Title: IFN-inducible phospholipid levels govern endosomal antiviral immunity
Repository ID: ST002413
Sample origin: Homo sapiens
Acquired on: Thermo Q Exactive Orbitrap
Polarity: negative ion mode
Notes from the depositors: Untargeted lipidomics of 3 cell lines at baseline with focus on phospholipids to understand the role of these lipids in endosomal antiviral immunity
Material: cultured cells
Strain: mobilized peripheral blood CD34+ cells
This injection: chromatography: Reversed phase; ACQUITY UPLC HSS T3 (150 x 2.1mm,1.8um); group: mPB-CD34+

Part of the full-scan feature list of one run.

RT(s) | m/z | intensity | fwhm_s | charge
484 | 297.048 | 9.4e3 | 4 | -
484 | 535.306 | 4.9e3 | 13 | -
484 | 289.947 | 4.2e3 | 24 | -
484 | 307.079 | 4.1e3 | 8 | -
484 | 397.150 | 3.9e3 | 5 | -
484 | 301.218 | 3.7e3 | 3 | -
485 | 325.276 | 6.4e3 | 23 | -
485 | 159.066 | 4.5e3 | 33 | -
485 | 407.917 | 4.4e3 | 18 | -
485 | 153.092 | 4.0e3 | 10 | -
486 | 171.027 | 4.1e3 | 14 | -
486 | 192.959 | 4.1e3 | 23 | -
487 | 223.020 | 5.4e3 | 7 | -
487 | 317.891 | 4.4e3 | 5 | -
487 | 519.152 | 4.4e3 | 4 | -
487 | 387.028 | 4.0e3 | 3 | -
487 | 481.301 | 7.6e3 | 3 | -
487 | 311.151 | 5.0e3 | 22 | -
487 | 228.169 | 4.8e3 | 12 | -
487 | 258.902 | 4.7e3 | 17 | -
488 | 613.398 | 2.7e4 | 5 | 1
488 | 341.271 | 2.1e4 | 5 | -
488 | 353.144 | 1.6e4 | 5 | -
488 | 503.300 | 8.8e3 | 3 | -
488 | 160.979 | 5.1e3 | 10 | -
488 | 673.484 | 5.0e3 | 30 | -
488 | 778.601 | 4.7e3 | 11 | -
488 | 211.064 | 4.5e3 | 28 | -
488 | 808.516 | 4.0e3 | 4 | -
488 | 335.222 | 1.2e4 | 5 | -
488 | 321.205 | 1.2e4 | 4 | -
488 | 338.197 | 7.4e3 | 3 | -
488 | 507.149 | 5.2e3 | 47 | -
489 | 403.160 | 6.6e3 | 4 | -
489 | 311.136 | 5.6e3 | 17 | -
489 | 299.224 | 5.3e3 | 12 | -
489 | 774.532 | 4.7e3 | 16 | -
490 | 327.255 | 1.8e4 | 7 | -
490 | 412.345 | 8.7e3 | 4 | -
490 | 196.025 | 4.8e3 | 14 | -
490 | 295.139 | 4.5e3 | 13 | -
490 | 192.103 | 4.5e3 | 13 | -
490 | 874.658 | 4.1e3 | 6 | -
490 | 413.187 | 3.9e3 | 5 | -
490 | 391.255 | 1.3e4 | 4 | -
490 | 158.939 | 5.0e3 | 30 | -
490 | 311.224 | 4.1e3 | 12 | -
491 | 349.243 | 1.9e4 | 4 | -
491 | 325.168 | 9.6e3 | 6 | -
491 | 341.144 | 4.7e3 | 3 | -
491 | 271.942 | 4.6e3 | 22 | -
491 | 699.499 | 4.4e3 | 6 | -
491 | 237.187 | 4.0e3 | 7 | -
491 | 443.304 | 3.9e3 | 3 | -
491 | 538.167 | 3.9e3 | 5 | -
492 | 239.060 | 2.9e4 | 4 | -
492 | 428.340 | 2.2e4 | 7 | 1
492 | 414.324 | 1.5e4 | 8 | -
492 | 224.028 | 7.8e3 | 3 | -
492 | 373.012 | 5.8e3 | 82 | -
492 | 430.392 | 5.7e3 | 5 | -
492 | 753.566 | 4.6e3 | 11 | -
492 | 236.097 | 4.2e3 | 13 | -
492 | 236.871 | 4.1e3 | 4 | -
492 | 437.269 | 1.2e4 | 24 | -
492 | 165.041 | 5.8e3 | 3 | -
492 | 831.598 | 5.3e3 | 19 | -
492 | 209.155 | 4.9e3 | 27 | -
492 | 350.308 | 4.8e3 | 5 | -
492 | 176.930 | 4.3e3 | 6 | -
493 | 255.247 | 6.9e3 | 11 | -
493 | 353.202 | 5.6e3 | 44 | -
493 | 872.642 | 4.9e3 | 8 | -
494 | 253.146 | 6.9e3 | 3 | -
494 | 641.430 | 5.1e3 | 3 | -
494 | 410.249 | 4.6e3 | 24 | -
494 | 208.935 | 4.5e3 | 13 | -
494 | 210.067 | 4.4e3 | 11 | -
494 | 339.292 | 4.1e3 | 6 | -
494 | 449.329 | 5.2e3 | 18 | -
494 | 397.150 | 4.5e3 | 4 | -
494 | 241.225 | 3.8e3 | 9 | -
495 | 471.335 | 7.8e3 | 5 | -
495 | 816.579 | 5.6e3 | 21 | -
495 | 160.072 | 5.1e3 | 42 | -
495 | 1398.894 | 4.8e3 | 6 | -
495 | 158.893 | 4.6e3 | 16 | -
496 | 627.414 | 5.9e3 | 5 | -
496 | 271.193 | 5.2e3 | 4 | -
496 | 301.240 | 4.8e3 | 14 | -
496 | 339.328 | 4.2e3 | 7 | -
496 | 181.087 | 4.2e3 | 39 | -
496 | 352.980 | 4.0e3 | 4 | -
496 | 324.156 | 9.9e3 | 129 | -
496 | 220.955 | 5.3e3 | 64 | -
496 | 445.356 | 4.5e3 | 10 | -
496 | 255.089 | 4.4e3 | 11 | -
496 | 256.960 | 4.2e3 | 7 | -
497 | 325.168 | 6.2e3 | 10 | -
497 | 279.165 | 5.4e3 | 17 | -
497 | 370.952 | 4.1e3 | 5 | -
498 | 332.677 | 1.8e4 | 15 | -
498 | 195.139 | 5.3e3 | 17 | -
498 | 180.879 | 4.8e3 | 16 | -
498 | 309.281 | 4.2e3 | 25 | -
498 | 881.243 | 7.4e3 | 6 | 1
498 | 834.532 | 5.0e3 | 15 | -
498 | 243.225 | 4.2e3 | 6 | -
498 | 249.079 | 3.9e3 | 3 | -
498 | 413.187 | 3.7e3 | 7 | -
499 | 383.318 | 1.1e4 | 5 | -
499 | 487.287 | 6.9e3 | 4 | -
499 | 253.145 | 5.2e3 | 11 | -
499 | 325.276 | 4.4e3 | 3 | -
499 | 288.949 | 4.3e3 | 39 | -
500 | 192.103 | 4.8e3 | 3 | -
500 | 666.361 | 1.9e4 | 20 | -
500 | 436.285 | 1.1e4 | 4 | -
500 | 358.996 | 6.5e3 | 93 | -
500 | 418.215 | 5.8e3 | 30 | -
500 | 186.122 | 4.3e3 | 11 | -
500 | 221.082 | 4.0e3 | 6 | -
501 | 687.339 | 7.6e3 | 18 | -
501 | 289.947 | 4.8e3 | 12 | -
501 | 214.153 | 4.8e3 | 21 | -
501 | 553.179 | 4.7e3 | 35 | -
501 | 191.056 | 4.5e3 | 5 | -
501 | 811.534 | 3.7e3 | 4 | -
502 | 192.911 | 4.1e3 | 7 | -
502 | 411.095 | 3.8e3 | 11 | -
502 | 872.641 | 5.2e3 | 8 | -
502 | 365.142 | 4.9e3 | 16 | -
502 | 1337.869 | 4.4e3 | 8 | 1
503 | 222.952 | 4.2e3 | 6 | -
503 | 699.499 | 3.7e3 | 5 | -
504 | 355.287 | 8.6e3 | 4 | -
504 | 325.169 | 6.3e3 | 7 | -
504 | 347.222 | 5.5e3 | 4 | -
504 | 411.167 | 5.0e3 | 12 | -
504 | 361.237 | 4.9e3 | 3 | -
504 | 302.964 | 4.5e3 | 15 | -
504 | 157.872 | 4.5e3 | 20 | -
504 | 227.042 | 3.9e3 | 8 | -
504 | 182.988 | 3.9e3 | 18 | -
504 | 599.252 | 3.9e3 | 9 | -
504 | 303.962 | 3.7e3 | 7 | -
504 | 473.308 | 2.4e4 | 4 | 1
504 | 150.067 | 2.1e4 | 33 | -
504 | 255.247 | 6.9e3 | 4 | -
504 | 1165.991 | 6.2e3 | 67 | -
504 | 255.136 | 5.1e3 | 10 | -
504 | 584.357 | 4.5e3 | 17 | -
505 | 341.144 | 1.1e4 | 4 | -
505 | 323.222 | 5.8e3 | 16 | -
505 | 580.214 | 5.1e3 | 14 | -
505 | 416.024 | 4.5e3 | 9 | -
505 | 299.160 | 4.2e3 | 7 | -
505 | 627.414 | 1.3e4 | 8 | -
505 | 405.224 | 1.0e4 | 5 | -
505 | 831.635 | 5.7e3 | 41 | -
506 | 813.551 | 5.5e3 | 29 | -
506 | 168.103 | 4.9e3 | 46 | -
506 | 178.859 | 4.2e3 | 6 | -
506 | 307.079 | 4.1e3 | 5 | -
507 | 341.307 | 8.4e3 | 4 | -
507 | 380.161 | 4.8e3 | 12 | -
507 | 370.952 | 4.7e3 | 11 | -
507 | 834.532 | 4.7e3 | 36 | -
507 | 301.218 | 4.5e3 | 4 | -
507 | 202.940 | 4.3e3 | 15 | -
507 | 306.136 | 4.6e3 | 4 | -
507 | 309.207 | 4.1e3 | 9 | -
508 | 770.573 | 4.7e3 | 9 | -
508 | 593.162 | 3.8e3 | 4 | -
508 | 301.240 | 4.1e3 | 5 | -
508 | 289.947 | 4.0e3 | 4 | -
509 | 655.424 | 1.3e4 | 3 | -
509 | 408.192 | 6.8e3 | 35 | -
509 | 153.066 | 5.6e3 | 28 | -
509 | 564.346 | 5.5e3 | 2 | -
509 | 718.420 | 5.3e3 | 2 | -
509 | 206.007 | 5.3e3 | 17 | -
509 | 673.484 | 5.1e3 | 5 | -
510 | 420.323 | 8.0e3 | 8 | -
510 | 255.246 | 6.1e3 | 16 | -
510 | 461.100 | 5.0e3 | 15 | -
510 | 193.087 | 4.1e3 | 11 | -
510 | 656.193 | 3.8e3 | 10 | -
510 | 471.335 | 1.7e4 | 9 | 1
510 | 403.197 | 3.7e3 | 8 | -
511 | 181.098 | 6.7e3 | 42 | -
511 | 204.114 | 5.1e3 | 7 | -
511 | 207.139 | 4.8e3 | 82 | -
511 | 195.103 | 4.6e3 | 13 | -
511 | 296.261 | 4.6e3 | 28 | -
511 | 232.062 | 4.4e3 | 20 | -
511 | 162.067 | 4.3e3 | 5 | -
511 | 792.608 | 4.2e3 | 9 | -
511 | 222.125 | 4.0e3 | 7 | -
512 | 215.005 | 4.8e3 | 41 | -
512 | 236.097 | 4.4e3 | 10 | -
513 | 481.286 | 4.9e3 | 8 | -
513 | 159.066 | 4.3e3 | 7 | -
513 | 227.042 | 4.3e3 | 5 | -
513 | 243.161 | 4.2e3 | 14 | -
513 | 186.122 | 4.2e3 | 9 | -
514 | 270.976 | 7.2e3 | 44 | -
514 | 874.656 | 4.7e3 | 6 | -
514 | 527.292 | 4.4e3 | 13 | -
514 | 271.942 | 4.3e3 | 13 | -
514 | 284.196 | 4.1e3 | 6 | -
514 | 391.023 | 3.9e3 | 3 | -
514 | 438.940 | 3.8e3 | 13 | -
515 | 150.067 | 2.3e4 | 30 | -
515 | 192.103 | 5.2e3 | 28 | -
515 | 195.139 | 4.9e3 | 32 | -
515 | 368.248 | 4.9e3 | 12 | -
515 | 214.153 | 4.7e3 | 11 | -
515 | 257.213 | 4.5e3 | 49 | -
515 | 196.025 | 4.5e3 | 27 | -
515 | 228.169 | 4.5e3 | 24 | -
515 | 255.136 | 4.4e3 | 7 | -
515 | 271.193 | 4.2e3 | 12 | -
515 | 209.130 | 4.0e3 | 7 | -
515 | 171.957 | 3.9e3 | 4 | -
515 | 551.196 | 3.9e3 | 9 | -
515 | 157.900 | 7.5e3 | 41 | -
515 | 223.020 | 6.3e3 | 15 | -
515 | 157.872 | 5.3e3 | 7 | -
516 | 760.517 | 1.8e4 | 175 | -
516 | 255.247 | 6.8e3 | 23 | -
516 | 211.109 | 6.1e3 | 45 | -
516 | 570.341 | 5.7e3 | 6 | -
516 | 205.110 | 5.2e3 | 3 | -
516 | 353.201 | 5.2e3 | 25 | -
516 | 461.160 | 5.0e3 | 13 | -
516 | 180.879 | 4.9e3 | 33 | -
516 | 299.160 | 4.3e3 | 7 | -
517 | 288.949 | 5.1e3 | 18 | -
517 | 201.859 | 4.2e3 | 5 | -
517 | 449.329 | 1.3e4 | 5 | -
517 | 708.449 | 1.2e4 | 7 | 1
517 | 692.453 | 6.6e3 | 6 | -
517 | 269.152 | 5.7e3 | 9 | -
518 | 694.433 | 1.3e4 | 8 | 1
518 | 344.980 | 6.1e3 | 89 | -
518 | 289.947 | 4.3e3 | 10 | -
518 | 569.371 | 4.1e3 | 11 | -
519 | 774.532 | 6.0e3 | 11 | -
519 | 192.114 | 5.3e3 | 7 | -
519 | 680.377 | 4.9e3 | 7 | -
519 | 241.120 | 4.7e3 | 19 | -
519 | 470.270 | 4.7e3 | 10 | -
519 | 309.281 | 4.3e3 | 4 | -
519 | 504.278 | 7.1e3 | 7 | -
519 | 774.568 | 5.4e3 | 4 | -
519 | 229.110 | 4.0e3 | 14 | -
519 | 155.082 | 3.9e3 | 7 | -
520 | 301.218 | 2.6e4 | 7 | -
520 | 203.930 | 1.1e4 | 118 | -
520 | 483.154 | 8.0e3 | 114 | -
520 | 517.315 | 6.6e3 | 3 | -
520 | 197.093 | 6.2e3 | 58 | -
520 | 159.066 | 5.9e3 | 16 | -
520 | 311.151 | 5.6e3 | 33 | -
520 | 541.307 | 5.2e3 | 5 | -
520 | 822.617 | 4.9e3 | 5 | -
520 | 593.162 | 4.7e3 | 7 | -
521 | 339.184 | 1.0e4 | 27 | -
521 | 679.374 | 9.5e3 | 18 | -
521 | 162.939 | 5.3e3 | 25 | -
521 | 872.642 | 5.0e3 | 13 | -
521 | 397.150 | 4.5e3 | 17 | -
521 | 158.082 | 4.5e3 | 27 | -
521 | 1281.004 | 4.0e3 | 7 | -
521 | 641.430 | 1.4e4 | 5 | -
521 | 747.569 | 5.3e3 | 13 | -
521 | 253.145 | 4.9e3 | 11 | -
521 | 461.100 | 4.5e3 | 19 | -
521 | 659.371 | 4.0e3 | 6 | -
521 | 1338.875 | 3.7e3 | 10 | -
522 | 302.222 | 5.3e3 | 7 | -
522 | 311.136 | 5.1e3 | 36 | -
522 | 238.969 | 4.4e3 | 11 | -
522 | 297.208 | 4.1e3 | 5 | -
522 | 256.201 | 3.9e3 | 7 | -
522 | 380.161 | 3.9e3 | 12 | -
522 | 742.542 | 3.8e3 | 15 | -
523 | 613.398 | 8.7e3 | 4 | -
523 | 214.145 | 5.6e3 | 7 | -
523 | 209.119 | 4.7e3 | 5 | -
523 | 217.110 | 4.5e3 | 10 | -
523 | 158.090 | 3.8e3 | 9 | -
523 | 237.150 | 4.9e3 | 40 | -
523 | 575.240 | 4.4e3 | 8 | -
523 | 255.089 | 4.2e3 | 9 | -
523 | 223.083 | 4.1e3 | 5 | -
524 | 1337.870 | 6.0e3 | 32 | -
524 | 551.196 | 5.7e3 | 10 | -
525 | 279.165 | 4.9e3 | 18 | -
525 | 538.166 | 5.0e3 | 17 | -
525 | 397.161 | 4.7e3 | 5 | -
526 | 471.335 | 8.2e3 | 5 | -
526 | 489.192 | 6.3e3 | 19 | -
526 | 206.007 | 5.5e3 | 10 | -
526 | 673.484 | 5.0e3 | 25 | -
526 | 210.932 | 5.0e3 | 39 | -
527 | 257.926 | 7.6e3 | 37 | -
527 | 368.248 | 6.4e3 | 10 | -
527 | 295.138 | 5.1e3 | 25 | -
527 | 235.980 | 4.7e3 | 13 | -
527 | 228.161 | 4.5e3 | 7 | -
527 | 699.499 | 4.4e3 | 8 | -
527 | 485.398 | 6.3e3 | 4 | -
527 | 325.167 | 6.3e3 | 11 | -
527 | 784.516 | 5.7e3 | 20 | -
527 | 808.515 | 5.1e3 | 8 | -
527 | 295.265 | 5.0e3 | 37 | -
527 | 237.187 | 4.6e3 | 37 | -
527 | 491.319 | 4.6e3 | 5 | -
527 | 438.940 | 4.5e3 | 8 | -
527 | 258.902 | 4.3e3 | 12 | -
528 | 1397.892 | 8.4e3 | 17 | 1
528 | 211.064 | 5.3e3 | 26 | -
528 | 370.952 | 4.8e3 | 8 | -
528 | 214.153 | 4.6e3 | 20 | -
528 | 659.372 | 4.4e3 | 7 | -
528 | 186.122 | 4.2e3 | 15 | -
528 | 367.360 | 3.8e3 | 7 | -
529 | 778.569 | 4.9e3 | 5 | -
529 | 229.145 | 4.8e3 | 5 | -
529 | 242.185 | 3.9e3 | 6 | -
530 | 201.941 | 4.6e3 | 28 | -
530 | 596.135 | 4.6e3 | 10 | -
530 | 1383.876 | 4.5e3 | 17 | -
530 | 209.118 | 4.5e3 | 7 | -
530 | 1479.988 | 1.2e4 | 144 | -
530 | 365.142 | 5.9e3 | 26 | -
530 | 167.071 | 4.9e3 | 52 | -
530 | 481.125 | 4.7e3 | 8 | -
530 | 311.224 | 4.6e3 | 30 | -
530 | 803.567 | 3.7e3 | 14 | -
531 | 461.314 | 1.2e4 | 6 | -
531 | 447.298 | 1.1e4 | 8 | -
531 | 504.278 | 9.4e3 | 3 | -
531 | 464.288 | 7.2e3 | 8 | -
531 | 638.182 | 5.8e3 | 18 | -
531 | 193.087 | 4.6e3 | 9 | -
531 | 515.337 | 4.2e3 | 3 | -
532 | 753.566 | 5.9e3 | 47 | -
532 | 199.851 | 5.4e3 | 6 | -
532 | 397.150 | 4.9e3 | 14 | -
532 | 309.281 | 4.2e3 | 15 | -
532 | 568.364 | 1.6e4 | 4 | 1
532 | 582.380 | 1.1e4 | 5 | -
532 | 183.114 | 7.4e3 | 51 | -
532 | 860.641 | 6.2e3 | 29 | -
532 | 774.568 | 5.7e3 | 7 | -
532 | 305.024 | 4.3e3 | 11 | -
532 | 299.160 | 4.3e3 | 7 | -
532 | 353.308 | 4.2e3 | 10 | -
532 | 210.067 | 4.0e3 | 12 | -
534 | 235.135 | 6.5e3 | 80 | -
534 | 656.193 | 5.6e3 | 14 | -
535 | 209.005 | 6.9e3 | 96 | -
535 | 583.385 | 6.0e3 | 5 | -
535 | 206.007 | 5.8e3 | 14 | -
535 | 153.066 | 5.3e3 | 15 | -
535 | 350.041 | 5.0e3 | 6 | -
535 | 222.952 | 4.2e3 | 13 | -
535 | 776.584 | 8.0e3 | 26 | -
535 | 522.324 | 6.0e3 | 9 | -
535 | 288.949 | 5.8e3 | 9 | -
535 | 223.020 | 4.8e3 | 3 | -
536 | 461.160 | 5.6e3 | 19 | -
536 | 158.939 | 5.2e3 | 16 | -
536 | 168.103 | 4.8e3 | 4 | -
536 | 861.645 | 4.8e3 | 9 | -
536 | 241.120 | 4.4e3 | 11 | -
536 | 156.990 | 3.8e3 | 5 | -
537 | 531.331 | 7.9e3 | 4 | -
537 | 651.342 | 6.8e3 | 16 | -
537 | 1380.996 | 4.8e3 | 7 | -
537 | 181.087 | 4.7e3 | 27 | -
537 | 806.626 | 4.2e3 | 9 | -
537 | 207.139 | 4.2e3 | 6 | -
537 | 538.166 | 6.4e3 | 7 | -
537 | 470.270 | 5.8e3 | 7 | -
537 | 179.082 | 4.1e3 | 7 | -
537 | 159.066 | 3.9e3 | 7 | -
538 | 655.446 | 1.6e4 | 6 | -
538 | 397.334 | 1.3e4 | 5 | -
538 | 727.551 | 5.3e3 | 7 | -
538 | 188.083 | 4.5e3 | 6 | -
538 | 481.286 | 4.3e3 | 8 | -
538 | 178.859 | 3.9e3 | 5 | -
539 | 262.977 | 7.7e3 | 52 | -
539 | 205.928 | 5.6e3 | 74 | -
539 | 243.161 | 4.6e3 | 23 | -
539 | 596.135 | 4.4e3 | 5 | -
